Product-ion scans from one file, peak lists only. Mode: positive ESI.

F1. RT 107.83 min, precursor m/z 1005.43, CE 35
| ProductMz | rel. int. (%) |
| :--- | :--- |
| 987.35 | 100 |
| 989.43 | 51 |
| 838.99 | 45 |
| 992.96 | 34 |
| 897.33 | 31 |
| 786.84 | 28 |
| 960.59 | 28 |
| 840.07 | 27 |
| 480.25 | 21 |
| 747.64 | 20 |
| 847.84 | 18 |
| 776.46 | 18 |
| 638.52 | 18 |
| 941.77 | 17 |

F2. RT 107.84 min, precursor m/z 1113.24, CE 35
| ProductMz | rel. int. (%) |
| :--- | :--- |
| 959.49 | 100 |
| 958.74 | 75 |
| 1049.85 | 69 |
| 951.46 | 59 |
| 1045.88 | 57 |
| 932.68 | 50 |
| 952.67 | 42 |
| 953.52 | 42 |
| 758.55 | 39 |
| 1046.71 | 29 |
| 837.54 | 28 |
| 779.48 | 27 |
| 845.72 | 25 |
| 836.65 | 25 |

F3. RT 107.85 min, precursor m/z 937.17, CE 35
| ProductMz | rel. int. (%) |
| :--- | :--- |
| 922.20 | 100 |
| 921.33 | 90 |
| 923.36 | 71 |
| 917.23 | 56 |
| 918.86 | 52 |
| 924.27 | 38 |
| 780.03 | 23 |
| 780.84 | 23 |
| 919.64 | 23 |
| 920.67 | 18 |
| 916.47 | 17 |
| 925.26 | 15 |
| 714.77 | 12 |
| 868.03 | 9 |

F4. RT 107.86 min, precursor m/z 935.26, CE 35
| ProductMz | rel. int. (%) |
| :--- | :--- |
| 916.68 | 100 |
| 890.37 | 85 |
| 917.65 | 81 |
| 918.42 | 78 |
| 921.02 | 72 |
| 914.94 | 64 |
| 921.88 | 54 |
| 919.82 | 52 |
| 923.11 | 46 |
| 844.72 | 36 |
| 714.71 | 33 |
| 857.28 | 29 |
| 759.18 | 29 |
| 743.49 | 27 |

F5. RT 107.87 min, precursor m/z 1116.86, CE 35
| ProductMz | rel. int. (%) |
| :--- | :--- |
| 1103.66 | 100 |
| 1100.13 | 28 |
| 964.77 | 24 |
| 1053.89 | 14 |
| 959.45 | 13 |
| 1043.61 | 10 |
| 1045.70 | 9 |
| 932.73 | 8 |
| 1052.64 | 7 |
| 1054.70 | 7 |
| 943.56 | 7 |
| 1102.37 | 6 |
| 1096.61 | 6 |
| 878.60 | 6 |

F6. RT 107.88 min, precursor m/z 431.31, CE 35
| ProductMz | rel. int. (%) |
| :--- | :--- |
| 360.92 | 100 |
| 343.15 | 81 |
| 413.33 | 53 |
| 320.94 | 52 |
| 360.01 | 43 |
| 342.39 | 36 |
| 319.08 | 33 |
| 358.81 | 29 |
| 404.27 | 14 |
| 407.99 | 11 |
| 127.89 | 10 |
| 372.87 | 9 |
| 423.49 | 8 |
| 372.19 | 8 |

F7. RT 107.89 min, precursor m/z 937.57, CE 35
| ProductMz | rel. int. (%) |
| :--- | :--- |
| 922.24 | 100 |
| 923.80 | 73 |
| 921.48 | 64 |
| 917.00 | 49 |
| 919.12 | 40 |
| 920.85 | 34 |
| 919.77 | 32 |
| 780.95 | 29 |
| 780.00 | 21 |
| 924.86 | 20 |
| 917.79 | 18 |
| 918.42 | 14 |
| 714.83 | 10 |
| 872.89 | 9 |

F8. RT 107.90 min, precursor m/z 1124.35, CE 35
| ProductMz | rel. int. (%) |
| :--- | :--- |
| 1106.21 | 100 |
| 1108.10 | 95 |
| 959.12 | 56 |
| 1111.48 | 46 |
| 1107.35 | 38 |
| 1103.97 | 34 |
| 1105.13 | 33 |
| 1060.54 | 30 |
| 1109.32 | 25 |
| 932.68 | 24 |
| 1045.67 | 23 |
| 1110.49 | 21 |
| 836.88 | 20 |
| 953.66 | 18 |

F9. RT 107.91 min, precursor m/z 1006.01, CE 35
| ProductMz | rel. int. (%) |
| :--- | :--- |
| 988.79 | 100 |
| 943.94 | 95 |
| 989.87 | 78 |
| 991.11 | 67 |
| 937.59 | 46 |
| 987.03 | 46 |
| 946.51 | 45 |
| 896.26 | 43 |
| 781.19 | 42 |
| 881.84 | 40 |
| 987.74 | 40 |
| 831.27 | 35 |
| 759.91 | 31 |
| 809.48 | 31 |

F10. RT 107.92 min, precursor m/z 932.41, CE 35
| ProductMz | rel. int. (%) |
| :--- | :--- |
| 914.54 | 100 |
| 915.66 | 46 |
| 758.48 | 32 |
| 888.67 | 28 |
| 916.37 | 27 |
| 918.57 | 26 |
| 919.68 | 25 |
| 780.45 | 23 |
| 853.31 | 18 |
| 741.57 | 17 |
| 810.91 | 16 |
| 917.19 | 15 |
| 921.46 | 15 |
| 912.46 | 14 |

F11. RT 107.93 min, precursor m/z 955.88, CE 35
| ProductMz | rel. int. (%) |
| :--- | :--- |
| 940.12 | 100 |
| 938.31 | 69 |
| 941.02 | 35 |
| 942.25 | 34 |
| 937.02 | 25 |
| 943.26 | 23 |
| 935.98 | 19 |
| 944.29 | 18 |
| 841.27 | 10 |
| 941.65 | 8 |
| 879.77 | 7 |
| 692.22 | 7 |
| 731.73 | 7 |
| 773.18 | 7 |

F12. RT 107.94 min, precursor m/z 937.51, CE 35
| ProductMz | rel. int. (%) |
| :--- | :--- |
| 922.12 | 100 |
| 919.82 | 88 |
| 921.23 | 68 |
| 923.90 | 56 |
| 917.45 | 52 |
| 918.90 | 49 |
| 780.42 | 45 |
| 923.06 | 41 |
| 781.41 | 22 |
| 924.96 | 21 |
| 758.56 | 20 |
| 868.89 | 20 |
| 916.72 | 16 |
| 715.28 | 13 |
